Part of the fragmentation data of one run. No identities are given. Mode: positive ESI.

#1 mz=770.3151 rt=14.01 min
```
770.314; I=100,
767.809; I=8,
367.136; I=7,
281.101; I=6,
767.304; I=5,
453.174; I=4,
768.312; I=4,
299.110; I=4,
295.118; I=3,
385.150; I=3,
539.211; I=2
```

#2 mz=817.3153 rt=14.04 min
```
817.315; I=100,
389.119; I=19,
303.082; I=12,
814.810; I=10,
774.799; I=10,
475.157; I=9,
815.313; I=9,
367.137; I=8,
774.296; I=8,
731.277; I=7,
281.101; I=6,
814.309; I=5,
775.302; I=5,
688.760; I=5,
688.260; I=3
```

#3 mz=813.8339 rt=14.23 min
```
813.833; I=100,
281.099; I=4,
367.138; I=4,
811.326; I=4,
385.145; I=3,
381.153; I=3,
467.189; I=3,
299.109; I=2
```

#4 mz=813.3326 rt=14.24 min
```
813.332; I=100,
810.828; I=6,
811.328; I=4,
810.326; I=4,
281.100; I=4,
385.146; I=3,
367.136; I=3,
453.174; I=2,
539.207; I=2,
155.071; I=2,
299.110; I=2,
381.152; I=2,
295.117; I=2,
718.290; I=2,
467.188; I=1
```

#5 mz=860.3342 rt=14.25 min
```
860.333; I=100,
389.120; I=13,
303.082; I=10,
857.829; I=9,
858.326; I=8,
857.324; I=8,
475.156; I=8,
367.136; I=7,
817.314; I=7,
817.819; I=6,
281.100; I=5,
688.262; I=5,
731.279; I=4,
561.191; I=4,
731.781; I=4,
774.298; I=3,
155.070; I=2
```

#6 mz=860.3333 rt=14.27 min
```
860.332; I=100,
389.118; I=11,
857.326; I=11,
857.828; I=10,
303.082; I=9,
858.328; I=9,
817.314; I=8,
281.100; I=8,
475.155; I=7,
367.138; I=7,
817.818; I=6,
561.191; I=5,
858.825; I=4,
731.776; I=4,
731.276; I=4,
774.296; I=3
```

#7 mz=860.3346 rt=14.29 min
```
860.334; I=100,
389.118; I=14,
857.829; I=11,
303.083; I=8,
858.330; I=8,
817.312; I=8,
367.136; I=7,
281.099; I=7,
475.155; I=7,
857.327; I=7,
817.817; I=7,
731.280; I=7,
561.194; I=5,
453.173; I=3,
858.828; I=3,
731.777; I=3,
217.044; I=3,
688.762; I=3,
155.070; I=3
```

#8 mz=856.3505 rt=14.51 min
```
856.350; I=100,
853.843; I=5,
853.341; I=4,
854.343; I=3,
155.070; I=3,
367.135; I=3,
453.173; I=2,
385.146; I=2,
854.849; I=1,
281.099; I=1,
718.292; I=1,
471.182; I=1,
299.111; I=1,
813.335; I=1,
761.310; I=1,
804.326; I=1,
381.153; I=1,
295.116; I=1
```

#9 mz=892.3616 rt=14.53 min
```
892.360; I=100,
453.173; I=5,
539.209; I=4,
889.856; I=4,
367.136; I=4,
155.070; I=4,
889.352; I=4,
890.358; I=3,
385.147; I=3,
471.184; I=3,
625.246; I=3,
281.099; I=2,
711.284; I=2,
69.033; I=2,
797.320; I=2,
557.220; I=2,
454.177; I=1,
540.211; I=1,
487.147; I=1,
401.112; I=1,
469.139; I=1,
763.307; I=1
```

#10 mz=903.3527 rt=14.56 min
```
903.352; I=100,
389.118; I=12,
475.154; I=8,
561.193; I=5,
367.136; I=5,
303.081; I=5,
901.349; I=5,
900.345; I=4,
774.297; I=4,
860.835; I=4,
860.335; I=4,
900.846; I=4,
731.279; I=3,
774.795; I=3,
281.100; I=3,
731.780; I=3,
476.159; I=2,
861.336; I=2,
453.174; I=2,
647.228; I=2,
775.306; I=2,
385.148; I=2
```

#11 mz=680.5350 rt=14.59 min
```
353.266; I=100,
350.258; I=25,
354.269; I=21,
515.395; I=16,
515.897; I=11,
350.759; I=9,
231.143; I=6,
516.397; I=4,
351.260; I=2,
387.241; I=1
```

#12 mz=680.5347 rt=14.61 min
```
353.266; I=100,
354.270; I=21,
350.258; I=21,
515.395; I=11,
350.760; I=9,
515.897; I=6,
231.143; I=4,
351.262; I=2,
516.398; I=2
```

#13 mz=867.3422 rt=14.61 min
```
867.341; I=100,
155.071; I=31,
389.117; I=11,
69.033; I=8,
824.323; I=7,
241.107; I=6,
303.082; I=6,
475.157; I=6,
345.154; I=5,
259.121; I=4,
367.135; I=4,
173.081; I=3
```

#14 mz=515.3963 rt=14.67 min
```
350.257; I=100,
515.395; I=39,
231.143; I=38,
350.759; I=30,
112.028; I=29,
223.049; I=23,
387.242; I=19,
295.194; I=13,
131.002; I=13,
313.205; I=13,
351.259; I=11,
331.216; I=7,
240.149; I=6,
109.101; I=5,
95.086; I=5,
85.101; I=5
```

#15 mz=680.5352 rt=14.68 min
```
353.266; I=100,
354.270; I=21,
350.258; I=19,
515.396; I=12,
515.897; I=8,
350.759; I=7,
231.142; I=4,
516.398; I=2,
351.260; I=2,
355.272; I=1
```

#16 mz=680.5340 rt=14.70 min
```
353.266; I=100,
354.270; I=21,
350.258; I=17,
515.394; I=14,
515.897; I=8,
350.760; I=7,
231.143; I=4,
516.399; I=2,
351.261; I=2
```

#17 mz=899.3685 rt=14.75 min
```
899.369; I=100,
896.861; I=3,
897.367; I=3,
896.361; I=3,
367.136; I=2,
155.070; I=2,
385.148; I=2,
471.185; I=2,
453.175; I=1,
467.189; I=1,
381.153; I=1,
539.210; I=1,
553.231; I=1,
281.101; I=1,
761.809; I=1,
299.110; I=1,
847.346; I=1,
856.351; I=1,
69.034; I=1
```

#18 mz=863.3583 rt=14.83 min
```
863.358; I=100,
860.351; I=2,
861.349; I=2,
385.148; I=2,
367.137; I=2,
155.069; I=2
```

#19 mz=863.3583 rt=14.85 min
```
863.360; I=100,
860.852; I=3,
861.356; I=2,
367.138; I=2,
811.836; I=2,
281.102; I=1
```

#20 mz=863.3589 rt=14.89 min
```
863.358; I=100
```

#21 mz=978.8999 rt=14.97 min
```
978.900; I=100,
975.892; I=2,
976.398; I=2,
453.173; I=2,
155.070; I=1,
471.184; I=1,
539.208; I=1,
975.389; I=1,
367.135; I=1,
976.901; I=1,
625.248; I=1,
557.222; I=1,
385.146; I=1,
797.319; I=1,
540.218; I=1
```

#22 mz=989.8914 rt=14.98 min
```
989.889; I=100,
986.882; I=9,
987.385; I=7,
475.157; I=5,
389.119; I=4,
986.383; I=4,
367.138; I=4,
561.191; I=4,
987.884; I=4,
988.380; I=4,
817.316; I=3,
860.838; I=3,
860.334; I=3,
946.367; I=3,
946.870; I=3,
647.228; I=2,
817.819; I=2,
303.079; I=2,
281.099; I=2,
390.123; I=2,
453.169; I=2,
155.069; I=1
```

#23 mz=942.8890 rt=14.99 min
```
942.888; I=100,
939.887; I=3,
940.389; I=2,
155.071; I=2,
940.890; I=2,
939.379; I=1,
385.146; I=1,
471.184; I=1,
453.172; I=1,
367.136; I=1,
539.208; I=1,
553.228; I=1,
467.190; I=1,
890.366; I=1,
856.344; I=1,
69.033; I=1,
890.865; I=1,
847.345; I=1,
381.148; I=1,
557.223; I=1,
804.326; I=1,
847.844; I=1
```

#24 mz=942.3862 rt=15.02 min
```
942.386; I=100,
939.881; I=4,
939.381; I=3,
940.381; I=3,
155.070; I=3,
453.172; I=2,
367.137; I=2,
385.146; I=2,
940.883; I=2,
539.209; I=1,
471.183; I=1,
69.033; I=1,
557.221; I=1,
467.190; I=1,
804.827; I=1,
553.223; I=1,
381.154; I=1,
804.328; I=1,
711.281; I=1,
899.871; I=1,
890.366; I=1,
625.247; I=1
```

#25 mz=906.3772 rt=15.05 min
```
906.377; I=100,
904.370; I=3,
903.868; I=3,
903.368; I=3,
155.070; I=2,
367.140; I=2,
453.174; I=1,
385.146; I=1
```

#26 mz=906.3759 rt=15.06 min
```
906.376; I=100,
903.874; I=4,
904.380; I=3,
903.371; I=3,
155.070; I=2,
367.136; I=2,
453.176; I=2,
385.146; I=2,
381.151; I=2,
281.099; I=1,
467.191; I=1,
299.108; I=1,
539.211; I=1,
811.336; I=1,
768.816; I=1
```

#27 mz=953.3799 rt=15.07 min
```
953.378; I=100,
155.070; I=26,
951.368; I=11,
241.107; I=9,
950.873; I=8,
69.033; I=7,
950.366; I=7,
389.116; I=6,
951.864; I=5,
345.154; I=5,
259.119; I=4,
367.137; I=4,
910.862; I=4,
475.155; I=4,
327.145; I=3,
824.829; I=3,
561.191; I=3
```

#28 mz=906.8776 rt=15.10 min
```
906.878; I=100,
903.867; I=2,
155.069; I=2,
367.135; I=1
```

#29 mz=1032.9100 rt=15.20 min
```
1032.907; I=100,
1029.899; I=9,
1030.399; I=7,
1030.896; I=5,
1029.400; I=5,
561.193; I=4,
989.393; I=4,
475.157; I=3,
860.334; I=3,
389.119; I=3,
903.353; I=3,
989.897; I=3,
860.831; I=2,
903.854; I=2,
367.134; I=2,
990.390; I=2
```

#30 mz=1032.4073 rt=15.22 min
```
1032.404; I=100,
1030.401; I=13,
1030.898; I=11,
1029.897; I=8,
1029.398; I=7,
996.896; I=5,
647.235; I=4,
860.329; I=4,
389.121; I=4,
996.398; I=3,
989.892; I=3,
367.136; I=3,
475.155; I=3,
989.383; I=3,
903.347; I=3,
561.189; I=3,
903.850; I=3,
997.394; I=2,
860.834; I=2,
281.101; I=2
```

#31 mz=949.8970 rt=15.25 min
```
949.897; I=100,
946.888; I=3,
155.070; I=2,
947.390; I=2,
946.389; I=1
```

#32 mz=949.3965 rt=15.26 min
```
949.394; I=100,
947.391; I=3,
946.886; I=2,
946.388; I=2,
155.071; I=2,
467.186; I=1
```

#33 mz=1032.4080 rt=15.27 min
```
1032.405; I=100,
1030.396; I=19,
1030.894; I=18,
996.397; I=11,
996.900; I=10,
1029.905; I=7,
1029.401; I=7,
997.398; I=5,
475.155; I=4,
860.332; I=4,
903.853; I=4,
860.831; I=3
```

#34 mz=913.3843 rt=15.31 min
```
913.385; I=100,
910.877; I=3,
910.376; I=3
```

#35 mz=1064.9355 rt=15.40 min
```
1064.935; I=100,
1061.936; I=2,
1062.440; I=1,
155.070; I=1,
1062.953; I=1,
539.211; I=1,
1061.424; I=1,
453.174; I=1
```

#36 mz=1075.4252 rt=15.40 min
```
1075.425; I=100,
1072.922; I=8,
1073.423; I=7,
1072.418; I=6,
1073.920; I=5,
903.848; I=3,
475.154; I=3,
903.352; I=3,
1032.912; I=3,
561.190; I=2,
947.374; I=2,
946.367; I=2,
1032.403; I=2,
946.871; I=2,
647.227; I=2,
367.138; I=2
```

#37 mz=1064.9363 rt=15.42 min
```
1064.936; I=100,
155.070; I=2,
1061.932; I=2,
1062.443; I=2,
1061.425; I=1,
1062.944; I=1,
539.211; I=1,
453.173; I=1,
471.183; I=1,
557.223; I=1
```

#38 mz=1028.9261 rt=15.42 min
```
1028.925; I=100,
1025.924; I=2,
1026.432; I=2,
155.070; I=1,
1026.927; I=1,
1025.413; I=1,
453.171; I=1,
539.209; I=1,
471.183; I=1,
367.138; I=1
```

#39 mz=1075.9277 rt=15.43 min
```
1075.927; I=100,
1073.913; I=11,
1073.416; I=11,
1074.419; I=8,
1072.919; I=7,
1072.418; I=4,
1039.415; I=4,
1039.913; I=4,
475.157; I=3,
1032.406; I=3,
1040.420; I=3,
561.195; I=3,
903.852; I=3,
389.118; I=2,
946.869; I=2,
155.070; I=2
```

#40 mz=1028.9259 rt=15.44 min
```
1028.925; I=100,
1025.918; I=2,
155.070; I=2,
1026.427; I=2,
453.172; I=1,
1025.419; I=1,
539.211; I=1,
471.184; I=1,
1026.943; I=1,
557.221; I=1,
625.247; I=1,
69.034; I=1,
385.148; I=1,
367.135; I=1,
553.225; I=1
```

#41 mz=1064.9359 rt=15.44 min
```
1064.937; I=100,
1062.437; I=2,
155.070; I=2,
1061.932; I=2,
1061.425; I=1,
1062.941; I=1,
453.174; I=1,
539.211; I=1,
557.221; I=1,
471.183; I=1,
625.244; I=1,
241.107; I=1
```

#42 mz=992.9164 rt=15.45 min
```
992.916; I=100,
989.914; I=2,
990.410; I=1,
989.405; I=1,
155.070; I=1,
453.174; I=1
```

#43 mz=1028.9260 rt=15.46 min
```
1028.924; I=100,
155.070; I=2,
1026.422; I=2,
1025.919; I=2,
1026.933; I=1,
453.172; I=1,
539.210; I=1,
1025.414; I=1,
471.184; I=1,
557.219; I=1,
625.246; I=1,
367.136; I=1,
1027.424; I=1
```

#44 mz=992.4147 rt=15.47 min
```
992.412; I=100,
989.910; I=3,
989.402; I=2,
155.070; I=2,
990.419; I=2,
467.191; I=1,
453.174; I=1,
385.148; I=1,
471.181; I=1
```

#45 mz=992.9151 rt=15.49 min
```
992.914; I=100,
155.070; I=2,
989.909; I=2,
990.422; I=1,
453.172; I=1,
467.191; I=1,
367.136; I=1,
471.186; I=1,
990.931; I=1,
553.226; I=1,
557.222; I=1,
625.248; I=1,
989.403; I=1,
385.147; I=1,
539.208; I=1,
381.151; I=1,
69.034; I=1,
897.371; I=1
```

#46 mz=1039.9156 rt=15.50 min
```
1039.913; I=100,
155.070; I=19,
1036.908; I=9,
1037.406; I=8,
241.108; I=7,
1037.899; I=7,
1036.408; I=5,
1038.399; I=5,
1003.908; I=4,
1003.406; I=4,
389.118; I=4,
327.144; I=3,
345.156; I=3,
259.116; I=3,
996.897; I=3,
996.396; I=3,
867.843; I=3,
475.157; I=3,
69.033; I=3,
910.361; I=3,
1004.404; I=2,
561.193; I=2
```

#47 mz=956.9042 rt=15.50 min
```
956.904; I=100,
953.395; I=1
```

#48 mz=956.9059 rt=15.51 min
```
956.904; I=100,
953.900; I=1
```

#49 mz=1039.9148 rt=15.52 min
```
1039.915; I=100,
1037.405; I=15,
1037.904; I=15,
155.071; I=15,
1003.906; I=8,
1038.402; I=8,
1036.912; I=7,
1003.407; I=7,
241.108; I=5,
996.391; I=5,
1004.404; I=4,
996.900; I=4,
867.842; I=4,
345.156; I=4,
867.339; I=3,
259.116; I=3
```

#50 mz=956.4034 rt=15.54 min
```
956.402; I=100,
953.896; I=2,
155.069; I=1,
381.151; I=1
```

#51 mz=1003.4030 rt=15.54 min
```
1003.404; I=100,
1001.396; I=8,
155.070; I=7,
1001.894; I=6,
1000.903; I=6,
1000.396; I=5,
831.331; I=3,
259.119; I=3,
389.117; I=3
```

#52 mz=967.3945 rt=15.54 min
```
967.391; I=100,
155.070; I=24,
964.394; I=7,
173.080; I=4
```

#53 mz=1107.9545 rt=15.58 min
```
1107.953; I=100,
1104.948; I=2,
155.070; I=1
```

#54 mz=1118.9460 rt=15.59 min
```
1118.945; I=100,
1115.942; I=6,
1116.438; I=5,
1116.940; I=5,
1115.439; I=3,
946.867; I=3,
1117.435; I=3,
989.893; I=3,
475.153; I=2,
989.388; I=2,
990.391; I=2,
947.375; I=2
```

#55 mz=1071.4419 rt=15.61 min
```
1071.441; I=100,
433.376; I=2,
1069.447; I=2,
1068.940; I=2,
155.071; I=1,
1068.430; I=1,
434.379; I=1
```

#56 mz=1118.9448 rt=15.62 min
```
1118.945; I=100,
1116.435; I=9,
1116.934; I=7,
1115.940; I=6,
1115.444; I=5,
989.893; I=5,
797.817; I=4
```

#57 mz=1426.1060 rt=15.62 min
```
1107.953; I=100,
1107.452; I=89,
1108.455; I=62,
1108.956; I=28,
1109.458; I=12,
1109.958; I=3,
1104.943; I=3,
1105.451; I=3,
1104.437; I=2,
155.071; I=1
```

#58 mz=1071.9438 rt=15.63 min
```
1071.944; I=100,
433.376; I=2,
1069.450; I=1,
1068.941; I=1,
155.071; I=1,
1069.950; I=1
```

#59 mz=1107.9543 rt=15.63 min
```
1107.954; I=100,
155.070; I=1
```

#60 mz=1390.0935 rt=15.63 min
```
1071.944; I=100,
1071.443; I=91,
1072.446; I=65,
1072.947; I=30,
1073.450; I=11,
1073.950; I=4,
1068.934; I=3,
1068.429; I=2,
1069.442; I=2
```

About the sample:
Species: Burkholderia cenocepacia
Mass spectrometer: impact II
Preparation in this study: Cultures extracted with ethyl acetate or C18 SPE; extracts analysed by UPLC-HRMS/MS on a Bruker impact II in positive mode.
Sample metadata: medium: synthetic CF sputum medium (SCFM2); strain: K56-2; genotype: hmgA mutant (pyomelanin-producing); method: positive mode, impact II
Project: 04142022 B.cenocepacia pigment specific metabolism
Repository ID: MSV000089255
